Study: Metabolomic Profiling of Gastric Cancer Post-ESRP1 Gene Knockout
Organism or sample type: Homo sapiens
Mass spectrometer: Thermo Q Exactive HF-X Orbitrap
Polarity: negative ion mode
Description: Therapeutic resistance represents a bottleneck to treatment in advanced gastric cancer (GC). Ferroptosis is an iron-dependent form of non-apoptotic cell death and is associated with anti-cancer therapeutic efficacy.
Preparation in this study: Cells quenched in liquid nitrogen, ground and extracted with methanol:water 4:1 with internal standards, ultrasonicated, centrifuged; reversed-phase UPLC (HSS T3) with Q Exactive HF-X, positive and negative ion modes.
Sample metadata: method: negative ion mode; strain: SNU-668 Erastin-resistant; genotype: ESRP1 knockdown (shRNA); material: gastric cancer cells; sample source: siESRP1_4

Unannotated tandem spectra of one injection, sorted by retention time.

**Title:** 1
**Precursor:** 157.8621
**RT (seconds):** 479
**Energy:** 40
        m/z  Intensität
    61.9873        7974
    70.9976         963
    86.9927        2017
   102.9876        3113
   114.9878        1753
   115.9197         428
   122.8932         323
   125.8721        1216
   127.8695         387
   130.9826       10000
   131.9839         736
   141.8671         360
   157.8637        1995

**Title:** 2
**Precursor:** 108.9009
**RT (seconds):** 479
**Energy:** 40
        m/z  Intensität
    59.0242        7026
    63.6144        6455
    70.0896        6675
    80.1370        8950
   108.9004       10000

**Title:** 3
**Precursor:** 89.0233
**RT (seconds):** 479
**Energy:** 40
        m/z  Intensität
    71.0128         225
    80.0651         108
    87.0077         241
    89.0232       10000

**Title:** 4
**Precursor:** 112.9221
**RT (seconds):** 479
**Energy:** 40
        m/z  Intensität
    68.9941         864
   102.9871         925
   112.9218       10000

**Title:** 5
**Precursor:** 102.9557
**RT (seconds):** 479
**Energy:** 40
        m/z  Intensität
    50.9596        7227
    92.9592       10000

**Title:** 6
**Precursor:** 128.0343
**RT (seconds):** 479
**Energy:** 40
        m/z  Intensität
    86.3911        1552
   128.0344       10000

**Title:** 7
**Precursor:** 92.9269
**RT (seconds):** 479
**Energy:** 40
        m/z  Intensität
    68.7995         569
    92.9268       10000

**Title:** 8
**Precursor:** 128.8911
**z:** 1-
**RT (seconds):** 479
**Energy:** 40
        m/z  Intensität
    80.0580          58
   102.9874         125
   128.8913       10000

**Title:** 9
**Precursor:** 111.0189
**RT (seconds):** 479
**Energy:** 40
        m/z  Intensität
   110.9250       10000
   111.0191        3613

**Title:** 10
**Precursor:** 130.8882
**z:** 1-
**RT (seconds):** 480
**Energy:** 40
        m/z  Intensität
   102.9870         137
   130.8882       10000

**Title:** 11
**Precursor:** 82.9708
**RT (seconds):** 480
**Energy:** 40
        m/z  Intensität
    52.3535        8809
    60.4859        8301
    74.6603       10000

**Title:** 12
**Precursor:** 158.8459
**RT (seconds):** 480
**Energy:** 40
        m/z  Intensität
    61.9873        2311
    70.9979        1257
    86.9928        2083
   100.9325         381
   102.9877        2957
   114.9875        1736
   127.8692         549
   130.9827       10000
   131.9837        1260
   132.9799         594
   141.8669         461
   158.8453        2825

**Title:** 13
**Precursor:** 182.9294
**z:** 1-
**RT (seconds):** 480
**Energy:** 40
        m/z  Intensität
    61.9873       10000
   182.9294        4714
